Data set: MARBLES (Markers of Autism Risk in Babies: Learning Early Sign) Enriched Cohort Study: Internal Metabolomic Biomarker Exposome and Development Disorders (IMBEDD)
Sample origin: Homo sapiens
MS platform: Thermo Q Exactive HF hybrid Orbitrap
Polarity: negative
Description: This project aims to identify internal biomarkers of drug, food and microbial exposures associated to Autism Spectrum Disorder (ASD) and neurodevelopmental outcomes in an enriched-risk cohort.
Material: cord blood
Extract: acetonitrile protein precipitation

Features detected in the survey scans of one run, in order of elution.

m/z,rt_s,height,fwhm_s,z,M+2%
582.369,265,2.8e4,2,-,-
143.108,266,1.0e5,99,-,-
117.192,266,9.1e4,5,-,-
244.983,266,3.4e4,2,-,-
154.966,266,3.0e4,5,-,-
267.233,266,2.2e4,4,-,-
242.986,266,1.3e5,19,-,-
156.991,266,1.1e5,18,-,-
164.012,266,6.5e4,3,-,-
131.072,266,6.1e4,10,-,-
151.040,266,5.1e4,9,-,-
181.054,266,3.6e4,1,-,-
878.596,266,3.4e4,2,-,-
132.955,266,3.2e4,7,-,-
117.213,266,3.1e5,3,-,-
739.514,266,2.9e4,2,-,-
155.038,266,2.7e4,7,-,-
477.344,266,2.4e5,6,-,-
491.359,266,1.5e5,4,-,-
819.598,266,4.1e4,2,-,-
195.139,266,3.5e4,7,-,-
373.315,266,2.9e4,7,-,-
89.009,266,2.5e4,15,-,-
113.036,266,2.4e4,1,-,-
169.087,266,2.4e4,3,-,-
111.020,266,2.4e4,3,-,-
122.025,266,2.4e4,2,-,-
185.155,266,2.3e4,3,-,-
122.976,267,3.8e4,7,-,-
117.234,267,1.4e5,3,-,-
468.848,267,4.4e4,3,-,-
130.061,267,2.6e4,3,-,-
217.108,267,2.5e4,8,-,-
124.041,267,2.2e4,3,-,-
117.215,267,1.7e5,2,-,-
117.236,267,7.7e4,2,-,-
812.585,267,2.3e4,3,-,-
177.041,267,3.3e4,1,-,-
564.332,267,2.9e4,9,-,-
172.998,267,2.6e4,3,-,-
281.164,268,1.0e5,3,-,-
327.291,268,2.2e4,2,-,-
141.986,268,1.2e5,10,-,-
117.193,268,8.5e4,3,-,-
140.955,268,2.9e4,24,-,-
221.067,268,2.4e4,9,-,-
136.041,268,2.3e4,2,-,-
117.213,268,2.2e5,2,-,-
128.960,268,1.4e5,14,-,-
117.216,268,4.7e4,2,-,-
117.195,268,3.0e4,2,-,-
831.598,268,2.9e4,1,-,-
113.025,268,2.9e4,1,-,-
205.160,268,2.3e4,3,-,-
117.215,268,7.3e4,3,-,-
157.006,268,3.8e4,6,-,-
89.040,268,2.4e4,6,-,-
137.046,268,2.4e4,6,-,-
117.194,269,6.2e4,3,-,-
130.957,269,5.6e4,6,-,-
181.072,269,2.9e4,7,-,-
330.274,269,4.0e4,5,-,-
207.051,269,3.4e4,10,-,-
525.339,269,2.7e4,3,-,-
89.040,269,2.4e4,15,-,-
239.086,269,2.3e4,2,-,-
590.347,269,2.3e4,1,-,-
353.270,269,3.5e5,5,1,-
887.570,269,4.7e4,5,1,-
467.313,269,4.1e4,6,-,-
538.351,269,3.8e4,7,-,-
117.206,269,3.6e4,2,-,-
776.549,269,3.0e4,3,-,-
92.035,269,2.7e4,9,-,-
357.280,269,4.5e5,4,1,3
828.580,269,1.4e5,6,1,-
850.565,269,1.4e5,7,1,24
453.289,269,1.2e5,22,-,-
855.600,269,7.7e4,9,1,20
805.583,269,5.9e4,7,-,-
818.595,269,5.4e4,6,-,-
868.612,269,5.3e4,6,1,-
441.263,269,4.8e4,4,1,-
405.305,269,4.1e4,9,-,-
592.363,269,3.8e4,5,-,-
738.510,269,3.8e4,7,-,-
349.275,269,3.6e4,2,-,-
404.290,269,2.8e4,1,-,-
453.269,269,2.4e4,3,-,-
403.287,270,5.6e4,3,-,-
842.597,270,4.0e4,6,-,-
114.934,270,3.7e4,2,-,-
224.062,270,3.5e4,4,-,-
218.964,270,2.9e4,4,-,-
172.106,270,2.8e4,6,-,-
878.596,270,2.8e4,3,1,-
865.584,270,2.7e4,5,-,-
102.957,270,2.3e4,4,-,-
468.843,270,3.1e4,4,-,-
136.991,270,3.0e4,5,-,-
141.990,270,2.6e4,6,-,-
159.103,270,2.3e4,7,-,-
230.967,270,2.2e4,1,-,-
974.844,270,2.2e4,2,-,-
343.286,270,2.9e4,3,-,-
309.271,270,2.8e4,5,-,-
185.013,270,2.3e4,4,-,-
112.986,271,4.2e5,40,-,-
142.975,271,1.2e5,42,-,-
140.956,271,2.7e4,6,-,-
180.973,271,2.4e4,1,-,-
273.207,271,2.2e4,6,-,-
155.037,271,3.0e4,8,-,-
529.269,271,2.6e4,4,-,-
117.209,271,1.3e5,2,-,-
365.237,271,2.8e4,4,-,-
117.210,271,1.9e5,3,-,-
405.287,271,3.2e4,6,-,-
461.349,271,2.5e4,3,-,-
269.249,272,5.3e5,9,1,-
137.025,272,3.2e4,10,-,-
187.098,272,2.3e4,1,-,-
387.294,272,4.2e4,6,-,-
167.056,272,2.3e4,4,-,-
117.206,272,4.5e4,1,-,-
388.334,273,3.6e4,9,-,-
601.310,273,2.8e4,6,-,-
117.213,273,1.0e5,1,-,-
172.958,273,6.5e4,10,-,-
117.216,273,4.3e4,2,-,-
639.559,273,4.0e4,4,-,-
100.954,273,2.8e4,1,-,-
451.343,273,2.5e4,2,-,-
418.380,273,2.3e4,2,-,-
117.209,273,3.0e5,1,-,-
117.189,273,1.0e5,1,-,-
119.046,273,3.0e4,1,-,-
403.459,274,2.4e5,2,-,-
117.189,274,1.4e5,2,-,-
448.337,274,4.2e4,5,-,-
227.087,274,2.5e4,9,-,-
466.311,274,2.7e5,18,1,9
417.478,274,2.1e5,4,-,-
840.581,274,8.6e4,2,-,-
467.304,274,8.4e4,11,1,-
855.600,274,8.2e4,1,-,-
818.595,274,5.6e4,3,-,-
396.279,274,5.6e4,3,-,-
100.954,274,4.9e4,1,-,-
805.583,274,4.8e4,2,-,-
299.081,274,3.3e4,8,-,-
106.023,274,3.1e4,10,-,-
401.310,274,3.1e4,3,-,-
403.294,274,2.4e5,6,-,-
117.230,274,1.8e5,2,-,-
213.026,274,1.8e5,12,-,-
389.034,274,3.0e4,5,-,-
117.229,275,7.8e4,1,-,-
453.297,275,7.2e4,16,-,-
117.206,275,7.1e4,2,-,-
864.581,275,5.7e4,2,-,-
122.025,275,3.9e4,2,-,-
208.371,275,2.2e4,4,-,-
117.210,275,4.7e5,3,-,-
447.334,275,1.2e5,18,-,-
141.986,275,1.1e5,8,-,-
100.954,275,4.8e4,2,-,-
117.213,276,1.7e5,1,-,-
105.038,276,6.7e4,2,-,-
157.006,276,4.9e4,4,-,-
214.026,276,2.6e4,3,-,-
117.168,276,7.9e4,4,-,-
121.039,276,4.7e4,3,-,-
167.039,276,4.2e4,2,-,-
155.108,276,3.8e4,2,-,-
117.190,276,1.6e5,4,-,-
156.005,276,5.4e4,2,-,-
221.067,276,3.7e4,1,-,-
383.296,276,3.3e4,2,-,-
333.280,277,1.8e5,8,-,-
117.228,277,1.0e5,2,-,-
117.187,277,7.4e4,2,-,-
341.270,277,4.9e4,5,-,-
154.967,277,3.3e4,12,-,-
401.310,277,2.9e4,3,-,-
117.211,277,3.6e5,3,-,-
417.164,277,2.1e5,4,-,-
117.213,277,9.7e4,1,-,-
379.286,277,5.8e4,3,-,-
199.134,277,3.6e4,3,-,-
1274.366,277,2.5e4,2,-,-
295.265,277,1.0e5,5,-,-
150.002,278,3.6e4,2,-,-
601.309,278,3.3e4,4,-,-
117.207,278,3.5e5,1,-,-
117.229,278,2.2e5,2,-,-
117.206,278,1.9e5,2,-,-
102.558,278,1.7e5,5,-,-
357.302,278,3.9e4,1,-,-
115.572,278,2.2e4,4,-,-
117.208,278,5.4e5,2,-,-
117.188,278,2.4e5,4,-,-
117.230,279,2.4e5,3,-,-
468.829,279,9.7e4,3,-,-
207.012,279,4.6e4,3,-,-
404.260,279,7.5e4,4,-,-
403.210,279,4.0e4,6,-,-
403.174,279,3.3e4,3,-,-
161.046,279,4.7e4,1,-,-
117.209,279,5.6e5,2,-,-
117.204,279,1.1e5,2,-,-
405.486,279,6.0e4,2,-,-
415.048,279,2.8e4,2,-,-
100.954,280,7.0e4,5,-,-
117.230,280,3.4e5,2,-,-
420.331,280,3.0e5,9,-,-
117.189,280,2.4e5,2,-,-
117.168,280,1.2e5,2,-,-
117.220,280,1.1e5,1,-,-
117.228,280,1.1e5,1,-,-
208.370,280,2.7e4,3,-,-
102.686,280,6.5e4,5,-,-
110.937,280,2.5e4,2,-,-
128.118,280,2.2e4,2,-,-
117.212,281,5.4e5,2,-,-
117.232,281,3.8e5,1,-,-
117.191,281,2.5e5,1,-,-
88.041,281,3.4e4,5,-,-
416.272,281,3.2e4,8,-,-
115.572,281,3.0e4,6,-,-
104.458,281,3.0e4,10,-,-
390.941,281,2.9e4,7,-,-
110.535,281,2.9e4,7,-,-
341.270,281,2.7e4,3,-,-
117.207,281,1.2e5,2,-,-
102.680,281,5.5e4,6,-,-
401.146,281,3.0e4,2,-,-
99.142,281,2.9e4,3,-,-
117.231,281,3.4e5,1,-,-
102.558,281,2.6e5,7,-,-
1274.378,281,5.5e4,3,-,-
117.189,282,3.1e5,1,-,-
404.464,282,1.3e5,12,-,-
303.233,282,3.0e4,2,-,-
96.010,282,2.8e4,7,-,-
155.108,282,2.4e4,1,-,-
117.168,282,1.3e5,2,-,-
207.012,282,6.1e4,2,-,-
432.083,282,5.8e4,7,-,-
104.464,282,2.8e4,10,-,-
95.894,282,2.7e4,11,-,-
378.220,282,2.7e4,5,-,-
100.846,282,2.2e4,4,-,-
114.219,282,2.2e4,2,-,-
404.157,282,1.4e5,6,-,-
418.166,282,1.1e5,6,-,-
161.046,282,3.4e4,2,-,-
158.061,282,2.2e4,2,-,-
377.312,282,6.5e4,9,-,-
1274.330,282,4.0e4,2,-,-
244.983,282,2.2e4,3,-,-
117.191,283,2.6e5,3,-,-
117.233,283,2.3e5,3,-,-
468.838,283,1.4e5,5,-,-
389.988,283,1.3e5,12,-,-
117.169,283,1.2e5,3,-,-
208.374,283,3.1e4,5,-,-
224.062,283,2.9e4,5,-,-
403.154,283,6.3e5,7,-,-
417.162,283,4.3e5,7,-,-
117.190,283,2.7e5,2,-,-
404.361,283,7.9e4,2,-,-
302.242,283,5.7e4,3,-,-
396.279,283,8.4e4,2,-,-
299.081,283,3.7e4,7,-,-
117.211,284,6.1e5,2,-,-
117.192,284,2.0e5,1,-,-
117.234,284,1.3e5,3,-,-
117.217,284,1.1e5,3,-,-
92.035,284,2.6e4,4,-,-
117.232,284,3.7e5,3,-,-
151.061,284,6.3e4,3,-,-
104.200,284,2.3e4,5,-,-
1274.353,284,4.5e4,2,-,-
269.249,284,2.7e4,3,-,-
418.381,284,8.1e4,2,-,-
97.497,284,3.6e4,3,-,-
215.023,284,2.8e4,2,-,-
373.315,284,2.4e4,3,-,-
117.180,285,7.8e4,2,-,-
117.206,285,9.5e4,1,-,-
117.230,285,2.4e5,2,-,-
117.188,285,2.0e5,1,-,-
468.827,285,8.9e4,2,-,-
100.954,285,5.5e4,3,-,-
401.146,285,2.8e4,6,-,-
117.208,285,4.4e5,2,-,-
102.558,285,1.7e5,2,-,-
117.186,285,1.5e5,1,-,-
829.582,285,4.6e4,1,-,-
117.231,286,2.7e5,2,-,-
388.334,286,2.5e4,2,-,-
418.487,286,5.6e4,4,-,-
403.358,286,2.2e5,3,-,-
117.207,286,1.5e5,1,-,-
146.025,286,2.5e4,2,-,-
117.169,287,7.5e4,2,-,-
359.296,287,2.7e5,5,1,-
403.256,287,2.5e5,4,-,-
117.189,287,2.0e5,2,-,-
102.558,288,1.6e5,3,-,-
418.381,288,6.5e4,1,-,-
395.275,288,2.3e5,19,-,-
117.190,288,2.0e5,2,-,-
468.835,288,1.1e5,6,-,-
448.337,288,4.0e4,3,-,-
172.106,288,2.5e4,3,-,-
117.209,288,5.3e5,2,-,-
117.233,288,8.1e4,2,-,-
99.142,288,5.8e4,1,-,-
416.272,288,2.7e4,4,-,-
117.212,288,4.4e5,2,-,-
117.232,288,1.8e5,2,-,-
117.214,288,1.4e5,4,-,-
420.297,288,9.5e4,5,-,-
207.012,288,4.8e4,3,-,-
601.310,289,5.2e4,4,-,-
117.190,289,2.0e5,2,-,-
156.005,289,7.9e4,10,-,-
641.575,289,5.4e5,4,1,12
117.187,289,1.5e5,1,-,-
380.257,289,1.3e5,5,-,-
689.561,289,7.4e4,1,-,-
468.827,289,7.2e4,2,-,-
117.231,289,2.3e5,4,-,-
818.595,289,4.6e4,2,-,-
85.155,289,4.4e4,2,-,-
117.189,290,1.9e5,1,-,-
117.210,290,5.3e5,2,-,-
343.286,290,4.7e5,6,1,-
646.486,290,4.0e4,3,-,-
125.896,290,3.7e4,2,-,-
291.481,290,3.5e4,3,-,-
141.990,290,3.4e4,2,-,-
581.367,290,3.2e4,3,-,-
207.012,290,3.1e4,3,-,-
117.210,290,3.2e5,2,-,-
117.231,290,1.5e5,2,-,-
117.189,290,1.0e5,3,-,-
367.226,290,3.5e4,1,-,-
619.630,290,2.7e4,2,-,-
379.253,290,5.6e5,6,-,-
331.277,290,8.6e4,6,-,-
158.061,290,3.6e4,8,-,-
275.393,290,3.3e4,3,-,-
525.328,290,2.3e4,1,-,-
117.208,291,3.3e5,1,-,-
351.252,291,1.0e5,5,-,-
117.207,291,9.6e4,1,-,-
143.035,291,3.0e4,2,-,-
137.046,291,2.8e4,2,-,-
92.035,291,2.9e4,2,-,-
381.250,291,2.6e4,3,-,-
405.304,291,6.3e4,1,-,-
214.026,291,3.0e4,2,-,-
156.002,292,1.6e5,11,-,-
117.213,292,4.7e4,3,-,-
567.537,292,3.2e4,5,-,-
117.210,292,2.5e5,4,-,-
119.046,292,2.8e4,3,-,-
117.213,293,5.8e4,2,-,-
273.207,293,2.6e4,2,-,-
117.231,293,9.6e4,2,-,-
155.037,293,3.0e4,8,-,-
209.067,293,2.5e4,1,-,-
776.549,293,2.3e4,2,-,-
117.211,293,1.3e5,3,-,-
468.840,293,2.2e4,2,-,-
141.986,293,1.1e5,14,-,-
142.975,294,1.0e5,19,-,-
405.268,294,4.7e4,5,-,-
431.317,294,2.2e4,4,-,-
355.286,295,2.1e5,6,1,-
117.169,295,2.4e4,4,-,-
385.312,296,1.6e5,5,1,-
117.231,296,5.5e4,3,-,-
843.600,296,2.7e4,9,1,-
117.211,296,1.3e5,1,-,-
117.232,296,5.5e4,1,-,-
117.230,297,5.5e4,1,-,-
117.189,299,4.4e4,3,-,-
117.232,299,5.1e4,2,-,-
117.211,299,1.0e5,1,-,-
117.231,299,5.1e4,1,-,-
